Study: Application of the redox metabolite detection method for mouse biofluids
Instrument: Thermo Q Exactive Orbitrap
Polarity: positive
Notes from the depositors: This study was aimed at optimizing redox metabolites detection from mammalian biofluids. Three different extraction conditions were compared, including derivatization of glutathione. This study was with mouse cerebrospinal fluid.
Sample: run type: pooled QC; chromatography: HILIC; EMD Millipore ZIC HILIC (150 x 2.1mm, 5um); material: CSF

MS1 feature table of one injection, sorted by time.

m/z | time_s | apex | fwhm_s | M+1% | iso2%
268.103 | 960 | 2.3e4 | 106 | - | -
371.100 | 960 | 1.7e4 | 12 | - | -
318.900 | 960 | 1.6e4 | 20 | - | -
148.025 | 960 | 1.4e4 | 36 | - | -
112.076 | 960 | 1.4e4 | 15 | - | -
107.085 | 960 | 1.3e4 | 24 | - | -
156.149 | 962 | 1.6e4 | 27 | - | -
183.149 | 962 | 1.6e4 | 11 | - | -
118.065 | 962 | 1.5e4 | 12 | - | -
309.226 | 962 | 1.4e4 | 12 | - | -
251.164 | 962 | 1.4e4 | 6 | - | -
137.071 | 962 | 1.3e4 | 12 | - | -
118.086 | 963 | 2.2e4 | 128 | - | -
293.174 | 963 | 1.7e4 | 83 | - | -
535.264 | 963 | 1.6e4 | 80 | - | -
152.071 | 963 | 1.6e4 | 18 | - | -
230.175 | 963 | 1.6e4 | 15 | - | -
125.038 | 965 | 2.5e4 | 20 | - | -
239.127 | 965 | 2.5e4 | 184 | - | -
244.190 | 965 | 1.7e4 | 32 | - | -
220.198 | 965 | 1.6e4 | 42 | - | -
284.221 | 965 | 1.6e4 | 74 | - | -
164.920 | 965 | 1.4e4 | 15 | - | -
204.123 | 965 | 1.3e4 | 11 | - | -
312.890 | 965 | 1.3e4 | 14 | - | -
108.081 | 965 | 1.2e4 | 23 | - | -
698.252 | 965 | 1.1e4 | 9 | - | -
197.117 | 966 | 2.3e4 | 14 | - | -
211.200 | 966 | 1.7e4 | 77 | - | -
400.349 | 966 | 1.4e4 | 48 | - | -
210.170 | 968 | 2.5e4 | 88 | - | -
118.050 | 968 | 1.9e4 | 21 | - | -
234.134 | 968 | 1.8e4 | 38 | - | -
297.925 | 968 | 1.7e4 | 8 | - | -
329.955 | 968 | 1.5e4 | 18 | - | -
278.268 | 969 | 2.4e4 | 136 | - | -
288.195 | 969 | 1.9e4 | 47 | - | -
130.065 | 969 | 1.3e4 | 14 | - | -
187.096 | 971 | 2.2e4 | 24 | - | -
377.933 | 971 | 1.3e4 | 20 | - | -
